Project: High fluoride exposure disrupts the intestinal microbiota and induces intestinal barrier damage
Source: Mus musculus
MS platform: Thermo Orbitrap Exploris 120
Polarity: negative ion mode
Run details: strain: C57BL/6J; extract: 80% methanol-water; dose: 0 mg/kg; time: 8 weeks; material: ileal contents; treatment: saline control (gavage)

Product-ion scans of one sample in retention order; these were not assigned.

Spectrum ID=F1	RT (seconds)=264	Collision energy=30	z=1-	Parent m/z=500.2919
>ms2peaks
500.2905; 100
457.2915; 4
439.2838; 3
427.2847; 1
409.2750; 2
357.2443; 1
298.1192; 1
297.1177; 13
116.9283; 1

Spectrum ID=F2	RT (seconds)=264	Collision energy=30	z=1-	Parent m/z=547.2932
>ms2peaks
547.2931; 100
512.2676; 1
298.1179; 2
297.1174; 3
113.0242; 1

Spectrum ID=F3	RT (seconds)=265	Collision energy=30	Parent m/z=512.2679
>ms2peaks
512.2665; 100
56.9196; 4

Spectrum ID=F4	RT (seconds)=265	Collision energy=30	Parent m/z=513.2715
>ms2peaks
513.2700; 100
405.2613; 1
124.0075; 1
57.0312; 4
56.9198; 1

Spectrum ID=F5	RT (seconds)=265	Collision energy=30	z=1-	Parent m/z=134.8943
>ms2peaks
134.9216; 1
134.8943; 100
134.8658; 4

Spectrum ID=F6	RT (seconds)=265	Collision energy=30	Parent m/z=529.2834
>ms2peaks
529.2833; 100
297.1169; 1
96.9600; 1

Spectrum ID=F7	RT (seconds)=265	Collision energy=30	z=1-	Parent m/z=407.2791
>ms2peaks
407.2782; 100
59.0137; 6

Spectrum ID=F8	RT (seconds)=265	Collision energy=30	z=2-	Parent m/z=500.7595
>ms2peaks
297.1179; 24
296.6163; 100

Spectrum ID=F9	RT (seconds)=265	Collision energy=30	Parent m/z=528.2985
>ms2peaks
528.2980; 100
297.1184; 1

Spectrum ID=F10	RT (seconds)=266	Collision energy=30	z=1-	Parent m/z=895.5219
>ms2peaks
488.2389; 6
487.2351; 100

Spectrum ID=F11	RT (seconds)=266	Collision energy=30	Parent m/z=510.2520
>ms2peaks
510.2502; 100
298.1177; 1
297.1181; 3

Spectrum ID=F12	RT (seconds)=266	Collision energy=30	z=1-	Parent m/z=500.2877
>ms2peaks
500.2893; 100
297.1178; 2

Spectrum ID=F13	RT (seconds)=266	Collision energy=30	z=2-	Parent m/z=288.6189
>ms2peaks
481.2811; 1
480.2783; 2
288.6187; 100
96.9600; 2

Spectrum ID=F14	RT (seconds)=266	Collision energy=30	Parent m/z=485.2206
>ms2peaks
485.2183; 100
96.9599; 3
53.9143; 4

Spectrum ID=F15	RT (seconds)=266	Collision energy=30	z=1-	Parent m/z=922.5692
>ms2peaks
515.2864; 7
514.2831; 100
499.2912; 5
498.2879; 36
496.2741; 3

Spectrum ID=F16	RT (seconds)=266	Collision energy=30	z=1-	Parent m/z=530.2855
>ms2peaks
530.2881; 100
297.1188; 1
96.9597; 1
59.0342; 1
58.9219; 3

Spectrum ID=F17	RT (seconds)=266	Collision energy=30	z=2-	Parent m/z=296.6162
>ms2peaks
497.2759; 1
496.2726; 3
296.6161; 100
96.9599; 3

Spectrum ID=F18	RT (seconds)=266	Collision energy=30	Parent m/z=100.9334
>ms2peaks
100.9334; 100
73.0295; 2
59.0137; 1

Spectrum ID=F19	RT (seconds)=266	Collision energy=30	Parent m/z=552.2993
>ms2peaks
552.2985; 100
297.1181; 1
124.0070; 2
113.0244; 1

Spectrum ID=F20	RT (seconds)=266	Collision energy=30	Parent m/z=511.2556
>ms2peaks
511.2535; 100
465.3189; 2
298.1143; 1
297.1154; 1
283.2635; 2
113.0232; 1
56.9194; 3

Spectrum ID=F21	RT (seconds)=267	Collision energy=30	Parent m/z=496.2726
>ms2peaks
496.4636; 1
496.4205; 1
496.2718; 100
496.1194; 1
496.0811; 1

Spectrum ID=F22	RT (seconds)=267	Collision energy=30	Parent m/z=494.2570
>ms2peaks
494.2557; 100
113.0245; 1
54.9184; 4

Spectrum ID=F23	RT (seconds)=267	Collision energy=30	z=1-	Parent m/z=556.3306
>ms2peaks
556.3282; 100
61.8155; 4

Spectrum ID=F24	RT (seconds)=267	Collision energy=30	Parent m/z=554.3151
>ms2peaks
554.3135; 100
124.0072; 2

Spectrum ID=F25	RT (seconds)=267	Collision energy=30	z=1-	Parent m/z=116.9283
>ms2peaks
116.9283; 100
99.9256; 1
73.0294; 2

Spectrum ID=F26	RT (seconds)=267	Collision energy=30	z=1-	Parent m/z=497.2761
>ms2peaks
497.4661; 1
497.2751; 100
497.1261; 1
497.0824; 1
496.2725; 35

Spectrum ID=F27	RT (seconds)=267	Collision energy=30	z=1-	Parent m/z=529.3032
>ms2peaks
297.1187; 100

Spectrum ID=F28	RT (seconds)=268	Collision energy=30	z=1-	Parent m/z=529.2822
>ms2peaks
529.2846; 100
297.1176; 1

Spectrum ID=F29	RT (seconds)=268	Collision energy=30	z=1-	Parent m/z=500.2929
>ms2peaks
500.2891; 100
297.1180; 2

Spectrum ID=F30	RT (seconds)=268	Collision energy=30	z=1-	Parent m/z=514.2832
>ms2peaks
514.4830; 1
514.4431; 1
514.2825; 100
514.0803; 1

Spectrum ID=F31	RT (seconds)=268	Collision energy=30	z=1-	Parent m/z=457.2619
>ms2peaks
457.2609; 100
50.8077; 4

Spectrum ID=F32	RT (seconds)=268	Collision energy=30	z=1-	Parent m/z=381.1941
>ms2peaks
381.1938; 100
363.1817; 1
94.9807; 1

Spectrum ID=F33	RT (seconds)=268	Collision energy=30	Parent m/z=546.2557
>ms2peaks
96.9600; 39
60.6990; 100
60.6958; 53
60.5876; 48

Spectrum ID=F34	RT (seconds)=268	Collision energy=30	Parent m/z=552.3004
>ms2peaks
552.2986; 100
465.3003; 1
376.2544; 1
375.2531; 1
297.1182; 5
162.0223; 1
152.9958; 1
124.0072; 2
113.0243; 1

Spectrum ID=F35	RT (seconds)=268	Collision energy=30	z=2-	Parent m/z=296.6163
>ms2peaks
498.2747; 10
497.2753; 33
496.2707; 14
298.1171; 100
296.6162; 95
98.9554; 5
96.9600; 37

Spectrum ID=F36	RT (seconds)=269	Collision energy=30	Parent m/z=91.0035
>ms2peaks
44.9981; 100

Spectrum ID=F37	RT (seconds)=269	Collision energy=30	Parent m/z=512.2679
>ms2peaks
512.2668; 100
56.9197; 4

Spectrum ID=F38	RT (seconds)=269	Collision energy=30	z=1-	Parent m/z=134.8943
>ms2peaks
134.9213; 1
134.9154; 1
134.8943; 100
134.8675; 3

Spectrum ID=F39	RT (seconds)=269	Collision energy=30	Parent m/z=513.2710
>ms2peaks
513.2700; 100
405.2626; 2
351.2162; 1
124.0073; 1
96.9599; 1
78.9860; 1
57.0312; 3
56.9197; 1

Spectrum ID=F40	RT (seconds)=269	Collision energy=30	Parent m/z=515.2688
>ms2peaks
57.2551; 100
57.1437; 34
